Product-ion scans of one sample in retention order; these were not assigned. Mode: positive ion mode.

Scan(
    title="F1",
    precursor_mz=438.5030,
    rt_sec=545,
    data=[
    (136.0771, 6),
    (158.9555, 7),
    (173.0809, 8),
    (186.2156, 8),
    (207.0966, 8),
    (209.0717, 7),
    (214.2475, 7),
    (236.2097, 6),
    (239.1180, 8),
    (270.8963, 5),
    (301.2166, 6),
    (306.2110, 5),
    (324.1328, 6),
    (371.1729, 7),
    (372.1590, 6),
    (406.2141, 7),
    (436.3928, 6),
    (438.5021, 100)
]
)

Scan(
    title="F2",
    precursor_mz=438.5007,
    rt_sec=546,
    data=[
    (111.1221, 3),
    (129.9876, 2),
    (151.0862, 5),
    (161.0222, 4),
    (162.0542, 5),
    (204.0689, 3),
    (214.2543, 3),
    (215.2430, 4),
    (237.8703, 4),
    (242.2798, 7),
    (328.3492, 3),
    (329.2477, 3),
    (369.1510, 7),
    (379.2140, 4),
    (380.1679, 4),
    (415.2241, 3),
    (436.6545, 3),
    (438.5011, 100)
]
)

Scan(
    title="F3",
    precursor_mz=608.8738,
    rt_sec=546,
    data=[
    (133.0987, 9),
    (135.0043, 10),
    (148.9533, 11),
    (200.9534, 100),
    (218.9612, 14),
    (239.9282, 14),
    (270.9715, 12),
    (273.1643, 10),
    (306.8868, 12),
    (336.9239, 17),
    (343.9026, 12),
    (378.9272, 9),
    (446.8480, 10),
    (539.3295, 10),
    (579.2731, 13),
    (590.7002, 11),
    (607.2977, 15),
    (607.3512, 10)
]
)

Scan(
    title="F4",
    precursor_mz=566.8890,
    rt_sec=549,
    data=[
    (96.0909, 12),
    (119.0819, 22),
    (135.1154, 11),
    (158.1112, 10),
    (158.9647, 41),
    (173.1381, 10),
    (182.1091, 10),
    (183.1246, 18),
    (184.1208, 10),
    (187.1510, 21),
    (209.1236, 11),
    (226.9525, 100),
    (237.1712, 11),
    (273.1646, 11),
    (276.9174, 10),
    (305.2230, 11),
    (311.3169, 11),
    (446.3102, 10)
]
)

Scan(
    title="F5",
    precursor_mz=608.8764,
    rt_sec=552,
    data=[
    (184.0696, 12),
    (200.9539, 100),
    (226.9542, 11),
    (235.1373, 11),
    (236.1298, 10),
    (265.9695, 9),
    (268.9410, 11),
    (311.3026, 10),
    (336.9247, 15),
    (393.2865, 13),
    (394.2935, 10),
    (414.2556, 12),
    (455.3782, 11),
    (483.1871, 10),
    (561.0308, 12),
    (605.8294, 14),
    (606.4189, 13),
    (607.2998, 20)
]
)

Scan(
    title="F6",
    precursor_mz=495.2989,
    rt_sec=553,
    data=[
    (90.9810, 14),
    (158.9647, 33),
    (226.9525, 38),
    (301.1306, 9),
    (304.0941, 13),
    (340.1599, 8),
    (361.3356, 11),
    (438.3661, 5),
    (475.3236, 11),
    (475.3800, 10),
    (492.3518, 10),
    (493.3062, 19),
    (495.3034, 100)
]
)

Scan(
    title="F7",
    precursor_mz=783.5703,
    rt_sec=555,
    data=[
    (99.0811, 12),
    (226.9502, 18),
    (242.9416, 14),
    (265.9632, 9),
    (288.9175, 11),
    (316.1922, 11),
    (378.9213, 10),
    (382.3018, 12),
    (393.2961, 100),
    (394.2997, 41),
    (413.2663, 58),
    (415.1841, 10),
    (465.2247, 10),
    (533.3846, 11),
    (583.0882, 11),
    (612.8551, 12),
    (729.4834, 12),
    (761.4881, 14)
]
)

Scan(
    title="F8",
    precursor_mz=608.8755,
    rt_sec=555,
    data=[
    (200.9541, 33),
    (202.9505, 13),
    (267.1752, 18),
    (268.9445, 14),
    (270.9785, 26),
    (336.9314, 100),
    (360.3186, 14),
    (404.9128, 73),
    (405.9209, 15),
    (424.8669, 15),
    (472.9156, 21),
    (473.1566, 13),
    (511.3976, 14),
    (514.9064, 15),
    (515.9125, 17),
    (582.8575, 15),
    (583.8862, 14),
    (606.3885, 13)
]
)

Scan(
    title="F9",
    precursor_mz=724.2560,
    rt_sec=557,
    data=[
    (106.9516, 16),
    (265.9568, 14),
    (273.0267, 16),
    (362.9377, 19),
    (384.1837, 13),
    (394.3019, 15),
    (430.9021, 13),
    (472.9025, 21),
    (566.8588, 14),
    (657.4373, 14),
    (683.2369, 100),
    (684.2361, 42),
    (685.2321, 32),
    (686.2231, 14),
    (686.2421, 20),
    (701.2406, 17),
    (722.4442, 14),
    (724.2587, 14)
]
)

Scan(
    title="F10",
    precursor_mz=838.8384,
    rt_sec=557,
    data=[
    (226.9518, 66),
    (294.9419, 44),
    (336.9230, 22),
    (362.9247, 100),
    (413.2724, 18),
    (430.8442, 19),
    (430.9138, 70),
    (431.9144, 23),
    (481.7365, 15),
    (498.8969, 64),
    (499.9100, 30),
    (500.8493, 15),
    (500.8983, 15),
    (566.9050, 22),
    (603.1390, 16),
    (699.8204, 18),
    (836.5322, 16),
    (836.5789, 20)
]
)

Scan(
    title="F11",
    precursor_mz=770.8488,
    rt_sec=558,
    data=[
    (185.0755, 20),
    (226.9519, 58),
    (294.9310, 15),
    (336.9339, 27),
    (360.3225, 16),
    (362.9250, 52),
    (413.2605, 15),
    (416.0525, 14),
    (430.9112, 100),
    (430.9764, 15),
    (450.9389, 14),
    (498.9020, 36),
    (499.9323, 16),
    (507.8798, 16),
    (566.8913, 17),
    (624.8342, 14),
    (641.1440, 14),
    (702.8618, 14)
]
)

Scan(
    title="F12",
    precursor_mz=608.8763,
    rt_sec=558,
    data=[
    (90.9811, 12),
    (129.9901, 14),
    (158.9653, 14),
    (179.0737, 13),
    (200.9515, 100),
    (226.9529, 34),
    (227.9606, 11),
    (236.1427, 14),
    (268.9381, 16),
    (297.0418, 13),
    (336.9268, 28),
    (362.9453, 15),
    (408.8742, 17),
    (514.8961, 12),
    (515.8901, 14),
    (519.1136, 15),
    (559.3217, 14),
    (606.3961, 15)
]
)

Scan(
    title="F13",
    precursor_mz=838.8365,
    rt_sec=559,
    data=[
    (158.9673, 22),
    (226.9511, 70),
    (294.9425, 38),
    (326.0099, 22),
    (362.9281, 97),
    (404.9480, 22),
    (430.9136, 100),
    (431.9170, 32),
    (466.2041, 14),
    (479.8556, 14),
    (480.3222, 20),
    (498.9038, 44),
    (566.8946, 18),
    (634.8604, 16),
    (653.5054, 18),
    (724.7622, 18),
    (773.8785, 15),
    (777.5279, 16)
]
)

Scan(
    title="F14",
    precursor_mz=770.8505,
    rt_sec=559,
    data=[
    (158.9608, 15),
    (184.0697, 15),
    (197.0823, 13),
    (226.9547, 28),
    (242.9250, 17),
    (294.9378, 15),
    (362.9241, 100),
    (363.9312, 19),
    (391.9225, 14),
    (430.9124, 78),
    (431.9231, 27),
    (463.3252, 13),
    (498.9027, 34),
    (499.9033, 18),
    (566.8876, 29),
    (608.8760, 13),
    (634.8925, 20),
    (768.6114, 13)
]
)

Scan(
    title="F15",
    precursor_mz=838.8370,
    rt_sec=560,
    data=[
    (200.9600, 10),
    (226.9526, 24),
    (243.9309, 13),
    (294.9344, 23),
    (329.2372, 13),
    (336.9409, 11),
    (362.8767, 11),
    (362.9264, 65),
    (364.0111, 11),
    (416.8726, 13),
    (430.9107, 100),
    (453.2193, 14),
    (463.2562, 11),
    (498.8990, 16),
    (566.8906, 22),
    (643.1859, 10),
    (645.4137, 12),
    (745.8293, 11)
]
)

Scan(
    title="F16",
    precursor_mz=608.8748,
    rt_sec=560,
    data=[
    (124.1174, 13),
    (135.0090, 14),
    (158.9618, 15),
    (174.9667, 12),
    (200.9528, 100),
    (226.9543, 14),
    (236.1333, 13),
    (270.9791, 15),
    (282.2849, 16),
    (336.9244, 45),
    (337.8293, 12),
    (340.9383, 12),
    (404.9116, 16),
    (475.2973, 12),
    (481.2251, 13),
    (520.3154, 13),
    (529.3061, 12),
    (549.3594, 12)
]
)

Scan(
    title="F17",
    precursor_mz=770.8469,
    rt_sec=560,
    data=[
    (184.0742, 17),
    (226.9516, 94),
    (226.9848, 15),
    (244.9857, 16),
    (294.9371, 22),
    (337.9390, 13),
    (362.8502, 12),
    (362.9258, 100),
    (363.9352, 14),
    (364.9268, 12),
    (378.3467, 13),
    (392.2966, 16),
    (430.9063, 48),
    (431.9303, 15),
    (438.9160, 13),
    (498.8244, 12),
    (566.8941, 12),
    (768.5868, 12)
]
)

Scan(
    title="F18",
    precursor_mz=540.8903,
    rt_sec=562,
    data=[
    (129.9865, 19),
    (135.0009, 11),
    (158.9668, 21),
    (200.9526, 100),
    (201.2559, 9),
    (239.9625, 8),
    (243.9435, 14),
    (246.1929, 11),
    (269.8690, 8),
    (325.1301, 8),
    (336.9156, 11),
    (382.2825, 8),
    (493.2930, 9),
    (499.3361, 11),
    (507.2880, 9),
    (538.3004, 8),
    (538.3373, 7),
    (539.3183, 9)
]
)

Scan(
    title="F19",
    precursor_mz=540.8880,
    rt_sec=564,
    data=[
    (135.0079, 8),
    (137.0984, 11),
    (158.9621, 18),
    (159.9736, 12),
    (200.9524, 100),
    (201.9539, 10),
    (207.1055, 10),
    (226.9508, 26),
    (242.9438, 7),
    (254.2805, 7),
    (265.9570, 10),
    (270.9873, 12),
    (370.7634, 9),
    (378.9513, 8),
    (393.1648, 10),
    (446.9079, 8),
    (472.1877, 8),
    (539.3215, 13)
]
)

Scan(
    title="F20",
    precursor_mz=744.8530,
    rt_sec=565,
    data=[
    (200.9519, 93),
    (218.9173, 18),
    (226.9485, 42),
    (243.9403, 16),
    (265.9583, 30),
    (279.1540, 20),
    (336.9224, 100),
    (362.9279, 16),
    (375.2679, 18),
    (378.9393, 16),
    (404.9104, 39),
    (406.9476, 21),
    (406.9579, 30),
    (430.9260, 19),
    (484.9565, 17),
    (600.8632, 17),
    (612.8845, 18),
    (742.6155, 20)
]
)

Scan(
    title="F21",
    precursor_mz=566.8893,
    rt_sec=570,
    data=[
    (105.0700, 7),
    (130.9926, 5),
    (136.0912, 6),
    (158.9643, 35),
    (171.1210, 10),
    (200.1196, 7),
    (209.1208, 5),
    (226.9521, 100),
    (227.9521, 8),
    (273.7900, 5),
    (305.2091, 6),
    (311.2572, 9),
    (311.3167, 9),
    (324.2585, 6),
    (378.9084, 6),
    (471.3747, 6),
    (564.3581, 6),
    (564.6020, 6)
]
)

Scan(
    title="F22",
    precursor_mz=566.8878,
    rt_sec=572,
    data=[
    (147.1157, 5),
    (157.0968, 4),
    (158.9630, 36),
    (160.9643, 4),
    (171.1080, 4),
    (173.0687, 4),
    (185.1296, 4),
    (197.9689, 5),
    (198.0781, 5),
    (208.1061, 4),
    (226.8770, 4),
    (226.9522, 100),
    (227.0629, 8),
    (227.9538, 11),
    (229.9721, 5),
    (294.9360, 8),
    (314.2559, 5),
    (532.8516, 6)
]
)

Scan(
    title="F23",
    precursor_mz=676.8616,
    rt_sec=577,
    data=[
    (158.9666, 30),
    (200.9505, 26),
    (226.9549, 34),
    (242.9291, 16),
    (265.9629, 16),
    (270.9830, 23),
    (294.9351, 18),
    (336.9283, 100),
    (349.2834, 16),
    (362.9241, 23),
    (378.3049, 16),
    (404.9135, 92),
    (452.1659, 19),
    (465.8309, 18),
    (472.9077, 46),
    (473.9020, 20),
    (514.8832, 16),
    (561.8480, 18)
]
)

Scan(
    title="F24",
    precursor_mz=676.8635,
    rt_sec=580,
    data=[
    (158.9684, 14),
    (200.9524, 100),
    (226.9505, 20),
    (257.1130, 11),
    (265.9618, 19),
    (270.9747, 12),
    (311.9321, 10),
    (336.9268, 50),
    (337.9250, 12),
    (368.8959, 12),
    (371.2197, 12),
    (379.9172, 12),
    (382.1194, 15),
    (383.1511, 11),
    (391.2534, 12),
    (404.9211, 21),
    (437.3005, 13),
    (535.8380, 11)
]
)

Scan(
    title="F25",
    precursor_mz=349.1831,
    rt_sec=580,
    data=[
    (107.9626, 12),
    (141.8982, 16),
    (178.1005, 16),
    (179.0632, 12),
    (191.0993, 15),
    (293.0937, 13),
    (305.1539, 8),
    (330.1665, 10),
    (331.1835, 14),
    (349.1833, 100)
]
)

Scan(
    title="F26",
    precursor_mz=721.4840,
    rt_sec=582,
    data=[
    (135.0058, 17),
    (158.9619, 43),
    (200.9528, 36),
    (219.1150, 15),
    (226.9510, 70),
    (227.9586, 20),
    (245.9466, 15),
    (265.9702, 18),
    (310.9227, 40),
    (311.9217, 16),
    (336.9284, 36),
    (362.9283, 18),
    (378.9167, 19),
    (393.2899, 18),
    (472.9081, 23),
    (566.8785, 15),
    (577.5518, 15),
    (721.4835, 100)
]
)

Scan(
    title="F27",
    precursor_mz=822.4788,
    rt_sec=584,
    data=[
    (120.9913, 14),
    (135.0000, 12),
    (226.9493, 33),
    (227.9608, 10),
    (228.9625, 23),
    (265.9539, 11),
    (362.9231, 15),
    (378.9012, 10),
    (401.9465, 13),
    (430.9082, 10),
    (446.9111, 14),
    (477.2049, 10),
    (537.9040, 12),
    (587.5477, 11),
    (726.5537, 13),
    (744.8312, 11),
    (820.2742, 10),
    (822.4858, 100)
]
)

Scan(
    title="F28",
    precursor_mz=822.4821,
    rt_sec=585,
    data=[
    (174.9592, 15),
    (226.9570, 44),
    (242.9253, 14),
    (265.9656, 15),
    (271.0902, 16),
    (303.9869, 11),
    (311.9146, 12),
    (352.8892, 13),
    (362.9305, 16),
    (393.3150, 17),
    (430.9092, 18),
    (608.8569, 12),
    (702.8727, 12),
    (724.7791, 11),
    (734.8599, 14),
    (735.8583, 11),
    (802.5980, 12),
    (822.4883, 100)
]
)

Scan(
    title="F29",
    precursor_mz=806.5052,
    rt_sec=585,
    data=[
    (111.0553, 18),
    (226.9504, 64),
    (262.9537, 17),
    (277.0039, 18),
    (336.9270, 17),
    (352.9000, 16),
    (362.9356, 26),
    (379.9268, 21),
    (430.9124, 48),
    (467.0902, 22),
    (469.8988, 17),
    (530.8788, 19),
    (549.4958, 17),
    (588.3245, 19),
    (624.8517, 17),
    (634.8763, 20),
    (702.8516, 18),
    (806.4989, 100)
]
)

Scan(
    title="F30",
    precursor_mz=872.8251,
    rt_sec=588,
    data=[
    (226.9533, 100),
    (336.9335, 23),
    (339.1180, 18),
    (362.9181, 25),
    (430.9109, 15),
    (441.3040, 16),
    (455.0215, 17),
    (463.8817, 14),
    (466.5172, 15),
    (498.9027, 19),
    (530.8821, 16),
    (556.8480, 15),
    (566.8931, 16),
    (567.8962, 14),
    (698.1673, 16),
    (702.8629, 27),
    (720.9836, 17),
    (869.7034, 17)
]
)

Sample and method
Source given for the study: Scleractinia
MS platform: maXis
Preparation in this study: Scrapings from ARMS units extracted and analysed by LC-MS/MS on a Bruker maXis qTOF.
Setting: coral reef with pH gradient, Papua New Guinea
Method: maXis qTOF LC-MS
Material: ARMS unit scrapings
Title: Papua New Guinea pH gradient ARMS
Accession: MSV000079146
